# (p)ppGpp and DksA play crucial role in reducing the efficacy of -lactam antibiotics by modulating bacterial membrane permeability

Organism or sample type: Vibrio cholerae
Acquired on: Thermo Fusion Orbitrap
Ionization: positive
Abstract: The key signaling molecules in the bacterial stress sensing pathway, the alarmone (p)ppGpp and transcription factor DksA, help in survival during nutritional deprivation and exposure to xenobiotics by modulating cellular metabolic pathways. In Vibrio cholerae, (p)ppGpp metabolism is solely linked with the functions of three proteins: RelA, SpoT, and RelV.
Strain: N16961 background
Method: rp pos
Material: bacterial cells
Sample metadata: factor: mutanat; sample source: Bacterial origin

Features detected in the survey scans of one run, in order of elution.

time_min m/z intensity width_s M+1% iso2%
5.69 227.164 4.6e3 11 - -
5.69 220.178 4.6e3 29 - -
5.69 194.147 4.2e3 29 - -
5.69 239.237 4.2e3 14 - -
5.69 217.032 3.8e3 18 - -
5.72 171.063 1.4e4 23 - -
5.72 256.093 9.1e3 9 - -
5.72 104.071 4.0e3 21 - -
5.72 112.084 3.3e3 12 - -
5.75 160.097 6.1e3 36 - -
5.75 241.204 4.5e3 11 - -
5.75 392.288 4.4e3 11 - -
5.75 118.094 4.1e3 43 - -
5.75 217.159 3.5e3 27 - -
5.78 397.046 1.2e4 7 - -
5.78 792.080 1.2e4 9 - -
5.78 280.994 8.4e3 176 - -
5.78 171.102 7.1e3 21 - -
5.78 278.183 3.7e3 9 - -
5.80 148.976 2.3e4 9 - -
5.80 431.214 9.0e3 9 - -
5.80 253.216 8.8e3 80 - -
5.80 209.190 8.6e3 216 - -
5.80 146.081 5.4e3 37 - -
5.80 383.168 3.8e3 12 - -
5.83 162.991 3.3e4 14 - -
5.83 167.107 1.6e4 48 - -
5.83 504.266 1.5e4 5 - -
5.83 300.192 6.9e3 11 - -
5.83 164.136 4.4e3 32 - -
5.83 206.067 3.4e3 18 - -
5.86 112.120 9.2e3 266 - -
5.86 201.149 9.0e3 326 - -
5.86 181.071 8.7e3 222 - -
5.86 229.068 5.2e3 9 - -
5.86 116.017 5.1e3 91 - -
5.86 203.143 3.8e3 23 - -
5.86 321.319 3.1e3 34 - -
5.89 343.708 2.1e4 7 46 -
5.89 152.969 5.1e3 27 - -
5.89 168.008 4.8e3 59 - -
5.89 81.017 4.8e3 18 - -
5.89 142.949 4.7e3 28 - -
5.92 130.159 1.1e4 32 - -
5.92 478.146 1.0e4 263 - -
5.92 241.180 5.8e3 193 - -
5.92 239.089 5.0e3 37 - -
5.92 289.237 5.0e3 9 - -
5.95 241.205 7.8e3 39 - -
5.95 434.780 6.5e3 11 - -
5.95 341.267 5.8e3 16 - -
5.95 313.199 5.1e3 23 - -
5.95 191.179 4.8e3 7 - -
5.95 217.032 4.2e3 18 - -
5.95 218.183 3.8e3 25 - -
5.95 435.295 3.2e3 9 - -
5.98 181.029 1.8e4 179 - -
5.98 430.089 5.5e3 48 - -
5.98 128.107 4.7e3 37 - -
5.98 153.007 4.4e3 34 - -
5.98 236.209 3.9e3 30 - -
5.98 250.201 3.7e3 16 - -
6.01 359.316 4.2e3 32 - -
6.01 164.979 4.0e3 25 - -
6.04 102.091 2.5e4 525 - -
6.04 449.207 2.4e4 5 - -
6.04 241.216 2.2e4 537 - -
6.04 195.123 7.2e3 16 - -
6.04 348.160 6.9e3 112 - -
6.04 306.243 6.0e3 27 - -
6.04 158.081 3.3e3 12 - -
6.07 261.145 2.9e4 11 - -
6.07 165.091 1.8e4 32 - -
6.07 138.055 1.5e4 32 - -
6.07 316.223 1.3e4 11 - -
6.07 439.102 1.3e4 5 - -
6.07 225.182 1.1e4 208 - -
6.07 239.076 4.3e3 20 - -
6.07 255.268 4.2e3 32 - -
6.07 598.180 3.8e3 11 - -
6.07 88.953 3.1e3 7 - -
6.10 300.201 2.9e4 7 - -
6.10 368.179 2.2e4 5 - -
6.10 181.002 5.7e3 117 - -
6.10 235.190 4.1e3 14 - -
6.10 203.107 4.0e3 21 - -
6.10 111.055 3.9e3 39 - -
6.10 142.035 3.6e3 20 - -
6.13 148.976 2.4e4 20 - -
6.13 129.066 5.4e3 23 - -
6.13 136.076 4.8e3 48 - -
6.13 270.251 4.4e3 55 - -
6.13 112.076 4.4e3 43 - -
6.13 134.959 4.2e3 11 - -
6.13 250.903 3.9e3 11 - -
6.16 255.172 1.0e4 186 - -
6.16 299.198 5.0e3 11 - -
6.16 257.136 4.8e3 32 - -
6.16 128.115 3.9e3 18 - -
6.16 594.159 3.8e3 25 - -
6.16 171.065 3.7e3 32 - -
6.16 251.237 3.1e3 9 - -
6.19 86.060 8.1e3 264 - -
6.19 151.075 5.0e3 11 - -
6.19 202.180 4.4e3 12 - -
6.19 102.009 4.4e3 48 - -
6.19 153.053 4.4e3 28 - -
6.19 207.136 3.6e3 14 - -
6.22 195.063 5.6e3 9 - -
6.22 192.944 3.9e3 35 - -
6.22 313.078 3.7e3 18 - -
6.22 131.961 3.6e3 20 - -
6.22 221.117 3.1e3 16 - -
6.25 153.034 2.2e4 222 - -
6.25 215.089 9.4e3 9 - -
6.25 178.964 4.6e3 21 - -
6.25 145.086 4.4e3 23 - -
6.25 104.079 4.1e3 23 - -
6.25 393.298 3.3e3 14 - -
6.28 148.976 2.1e4 7 - -
6.28 373.038 1.9e4 7 - -
6.28 368.083 1.1e4 9 - -
6.28 455.407 9.6e3 154 - -
6.28 81.053 5.9e3 140 - -
6.28 129.054 4.6e3 9 - -
6.28 223.095 4.5e3 35 - -
6.28 117.102 4.3e3 78 - -
6.28 325.178 4.2e3 14 - -
6.28 355.282 3.9e3 9 - -
6.28 464.130 3.9e3 16 - -
6.28 85.029 3.8e3 14 - -
6.31 167.107 1.5e4 44 - -
6.31 171.102 8.7e3 18 - -
6.31 169.086 7.9e3 43 - -
6.31 137.059 5.3e3 14 - -
6.31 161.117 4.2e3 11 - -
6.31 459.277 3.8e3 9 - -
6.31 181.050 3.7e3 12 - -
6.34 130.086 6.9e3 365 - -
6.34 216.129 5.6e3 34 - -
6.34 417.234 5.6e3 14 - -
6.34 392.288 4.3e3 34 - -
6.34 279.273 3.6e3 14 - -
6.37 149.997 8.4e3 153 - -
6.37 169.047 6.3e3 39 - -
6.37 171.174 5.5e3 37 - -
6.37 449.122 4.9e3 30 - -
6.37 179.105 4.0e3 115 - -
6.40 172.141 4.5e3 46 - -
6.40 136.076 3.8e3 7 - -
6.43 149.133 7.4e3 46 - -
6.43 153.007 5.0e3 37 - -
6.43 139.050 4.7e3 11 - -
6.43 235.190 4.4e3 9 - -
6.43 225.110 4.2e3 23 - -
6.43 118.094 3.8e3 21 - -
6.43 154.956 3.8e3 19 - -
6.43 100.039 3.1e3 11 - -
6.46 148.976 2.2e4 12 - -
6.46 227.201 1.8e4 523 - -
6.46 177.164 1.1e4 459 - -
6.46 173.081 9.1e3 27 - -
6.46 520.139 7.3e3 83 - -
6.46 129.054 6.0e3 16 - -
6.46 281.248 5.8e3 151 - -
6.46 119.070 5.2e3 25 - -
6.46 213.111 3.8e3 7 - -
6.48 185.154 2.3e4 525 - -
6.48 265.155 1.3e4 5 - -
6.48 311.256 6.1e3 50 - -
6.48 150.016 4.9e3 16 - -
6.48 243.196 4.6e3 39 - -
6.48 104.071 4.1e3 39 - -
6.48 193.122 3.9e3 51 - -
6.51 195.088 1.8e4 523 - -
6.51 169.086 1.4e4 9 - -
6.51 195.123 5.3e3 39 - -
6.51 220.178 4.9e3 25 - -
6.51 430.089 4.9e3 18 - -
6.51 267.196 4.5e3 19 - -
6.51 293.288 4.4e3 53 - -
6.51 110.105 4.4e3 53 - -
6.51 209.115 4.2e3 19 - -
6.51 301.132 3.7e3 16 - -
6.51 238.083 3.3e3 16 - -
6.51 178.036 3.2e3 18 - -
6.54 167.013 3.3e4 255 - -
6.54 223.206 1.4e4 514 - -
6.54 253.253 6.2e3 66 - -
6.54 129.054 5.7e3 30 - -
6.54 115.037 4.6e3 37 - -
6.54 251.237 4.3e3 12 - -
6.54 95.061 4.2e3 35 - -
6.54 175.112 3.7e3 59 - -
6.54 224.067 3.6e3 12 - -
6.57 215.164 1.3e4 474 - -
6.57 424.221 1.1e4 7 - -
6.57 206.067 4.9e3 41 - -
6.57 71.952 4.1e3 25 - -
6.57 223.097 3.7e3 21 - -
6.57 307.112 3.7e3 18 - -
6.57 203.107 3.7e3 7 - -
6.57 203.059 3.4e3 9 - -
6.57 177.127 3.2e3 16 - -
6.57 213.001 3.0e3 11 - -
6.60 377.142 1.3e4 5 - -
6.60 288.225 8.5e3 220 - -
6.60 116.107 8.4e3 78 - -
6.60 151.075 6.8e3 27 - -
6.60 249.185 6.0e3 108 - -
6.60 306.243 4.7e3 14 - -
6.60 199.097 3.7e3 21 - -
6.60 136.076 3.3e3 12 - -
6.63 148.976 2.3e4 32 - -
6.63 242.220 4.4e3 44 - -
6.63 158.963 4.1e3 14 - -
6.66 91.039 9.0e3 227 - -
6.66 241.205 8.4e3 23 - -
6.66 191.068 5.7e3 18 - -
6.66 81.017 4.6e3 51 - -
6.66 160.097 4.6e3 32 - -
6.66 185.006 4.4e3 14 - -
6.66 359.316 3.9e3 27 - -
6.69 139.075 2.1e4 58 - -
6.69 169.086 9.7e3 28 - -
6.69 193.084 6.2e3 16 - -
6.69 280.097 4.8e3 73 - -
6.69 139.139 4.6e3 35 - -
6.69 117.055 3.7e3 32 - -
6.72 269.248 1.9e4 519 - -
6.72 519.139 1.4e4 436 - -
6.72 183.063 1.0e4 9 - -
6.72 153.007 5.3e3 23 - -
6.75 377.224 2.7e4 7 48 -
6.75 521.817 1.8e4 7 - -
6.75 143.070 1.4e4 30 - -
6.75 146.081 6.3e3 51 - -
6.75 257.136 6.1e3 19 - -
6.75 125.133 5.7e3 41 - -
6.75 223.095 4.9e3 32 - -
6.75 145.050 4.9e3 55 - -
6.75 267.232 4.7e3 23 - -
6.78 165.091 1.6e4 101 - -
6.78 164.136 5.0e3 16 - -
6.78 191.143 5.0e3 14 - -
6.78 103.007 4.3e3 12 - -
6.78 197.117 4.2e3 44 - -
6.78 181.050 4.1e3 7 - -
6.78 303.202 3.7e3 11 - -
6.78 207.136 3.1e3 11 - -
6.81 171.099 1.9e4 12 - -
6.81 181.041 9.7e3 9 - -
6.81 165.052 7.2e3 39 - -
6.81 159.059 6.1e3 11 - -
6.81 251.201 5.6e3 112 - -
6.81 277.922 4.8e3 76 - -
6.81 279.272 4.6e3 14 - -
6.81 248.967 4.5e3 27 - -
6.81 285.279 4.2e3 34 - -
6.84 167.107 1.3e4 7 - -
6.84 250.903 6.3e3 32 - -
6.84 115.038 4.7e3 32 - -
6.84 172.141 3.5e3 18 - -
6.87 477.146 2.9e4 284 - -
6.87 125.060 1.4e4 156 - -
6.87 313.214 6.8e3 177 - -
6.87 151.075 6.4e3 19 - -
6.87 187.097 6.1e3 161 - -
6.87 112.076 4.6e3 58 - -
6.87 227.237 3.7e3 11 - -
6.87 308.862 3.6e3 16 - -
6.90 145.122 6.3e3 44 - -
6.90 119.086 5.8e3 55 - -
6.90 165.925 4.1e3 20 - -
6.90 229.144 3.8e3 19 - -
6.90 181.086 3.2e3 21 - -
6.90 194.147 3.0e3 16 - -
6.93 208.178 7.8e3 188 - -
6.93 195.123 4.6e3 27 - -
6.93 613.283 4.3e3 7 - -
6.93 256.079 4.2e3 16 - -
6.96 135.044 1.4e4 16 - -
6.96 205.086 1.3e4 74 - -
6.96 195.063 6.9e3 11 - -
6.96 201.112 5.6e3 62 - -
6.96 141.054 4.2e3 12 - -
6.96 142.035 3.4e3 20 - -
6.96 144.102 3.1e3 16 - -
6.99 253.216 8.0e3 78 - -
6.99 157.026 7.0e3 11 - -
6.99 152.969 5.2e3 46 - -
6.99 237.185 4.9e3 35 - -
6.99 154.956 4.4e3 23 - -
6.99 375.095 4.4e3 20 - -
6.99 164.980 4.3e3 71 - -
6.99 277.214 3.6e3 23 - -
6.99 225.147 3.1e3 23 - -
7.02 289.274 1.5e4 447 - -
7.02 205.012 1.1e4 122 - -
7.02 245.186 8.7e3 7 - -
7.02 479.143 8.2e3 106 - -
7.02 223.169 6.8e3 443 - -
7.02 356.069 5.7e3 91 - -
7.02 235.190 5.3e3 25 - -
7.02 217.143 3.4e3 18 - -
7.05 217.180 2.3e4 475 - -
7.05 120.981 1.4e4 286 - -
7.05 207.099 7.4e3 12 - -
7.05 151.075 7.2e3 11 - -
7.05 173.081 6.3e3 51 - -
7.05 117.102 5.5e3 25 - -
7.05 116.017 5.4e3 76 - -
7.05 153.052 4.6e3 30 - -
7.05 257.211 4.3e3 20 - -
7.05 225.061 4.0e3 23 - -
7.05 250.201 3.6e3 12 - -
7.05 159.113 3.2e3 9 - -
7.08 241.205 7.9e3 19 - -
7.08 129.054 5.5e3 19 - -
7.08 138.055 5.5e3 11 - -
7.08 145.086 4.8e3 51 - -
7.08 212.053 4.6e3 12 - -
7.08 95.061 4.0e3 39 - -
7.10 167.068 6.9e3 90 - -
7.10 136.076 5.8e3 30 - -
7.10 220.178 4.7e3 14 - -
7.10 251.237 4.5e3 28 - -
7.10 187.071 4.3e3 14 - -
7.10 88.953 4.3e3 12 - -
7.10 134.959 3.9e3 25 - -
7.10 222.113 3.8e3 35 - -
7.13 237.079 3.1e4 328 - -
7.13 148.976 2.4e4 25 - -
7.13 209.115 2.1e4 12 - -
7.13 332.218 1.1e4 11 - -
7.13 161.096 5.8e3 167 - -
7.13 257.136 5.6e3 28 - -
7.13 175.111 3.6e3 14 - -
7.16 169.122 1.5e4 161 - -
7.16 501.253 9.6e3 9 - -
7.16 153.007 5.4e3 18 - -
7.16 211.206 5.4e3 117 - -
7.16 137.059 5.3e3 51 - -
7.16 100.084 4.6e3 14 - -
7.16 299.247 4.2e3 21 - -
7.19 127.075 2.4e4 87 - -
7.19 74.060 1.4e4 451 - -
7.19 199.097 5.6e3 12 - -
7.22 382.195 3.1e4 7 - -
7.22 235.206 2.2e4 472 - -
7.22 213.112 5.9e3 20 - -
7.22 235.246 4.4e3 28 - -
7.22 223.096 4.0e3 11 - -
7.22 104.071 4.0e3 19 - -
7.25 235.094 1.1e4 9 - -
7.25 136.105 6.5e3 300 - -
7.25 143.997 4.9e3 90 - -
7.25 251.201 4.8e3 25 - -
7.25 279.272 4.1e3 25 - -
7.25 229.216 3.5e3 16 - -
7.28 279.170 1.8e4 11 - -
7.28 128.107 6.3e3 124 - -
7.28 520.139 6.0e3 16 - -
7.28 129.054 5.0e3 16 - -
7.28 141.066 4.7e3 43 - -
7.31 379.223 1.8e4 7 - -
7.31 121.017 1.0e4 192 - -
7.31 243.196 5.1e3 34 - -
7.31 151.074 5.0e3 20 - -
7.31 594.158 4.7e3 73 - -
7.31 256.079 4.6e3 48 - -
7.31 167.023 4.6e3 37 - -
7.31 175.111 3.9e3 9 - -
7.31 129.066 3.7e3 21 - -
7.31 104.079 3.4e3 14 - -
7.34 118.069 8.6e3 181 - -
7.34 213.149 7.2e3 103 - -
7.34 396.231 7.1e3 7 112 -
7.34 134.038 5.8e3 30 - -
7.34 629.648 5.8e3 7 - -
7.34 192.944 5.8e3 85 - -
7.34 164.136 5.4e3 20 - -
7.34 172.979 5.1e3 66 - -
7.34 108.081 4.5e3 51 - -
7.37 167.107 1.7e4 35 - -
7.37 169.086 9.4e3 21 - -
7.37 113.019 6.5e3 144 - -
7.37 271.169 5.6e3 14 - -
7.37 289.237 4.5e3 34 - -
7.37 267.232 4.4e3 11 - -
7.40 169.047 5.7e3 28 - -
7.40 215.143 5.7e3 14 - -
7.40 215.066 4.9e3 43 - -
7.40 137.077 4.5e3 18 - -
7.40 225.148 4.3e3 14 - -
7.40 162.974 4.2e3 51 - -
7.43 129.091 1.7e4 512 - -
7.43 213.073 1.3e4 20 - -
7.43 171.102 9.9e3 57 - -
7.43 152.017 6.6e3 25 - -
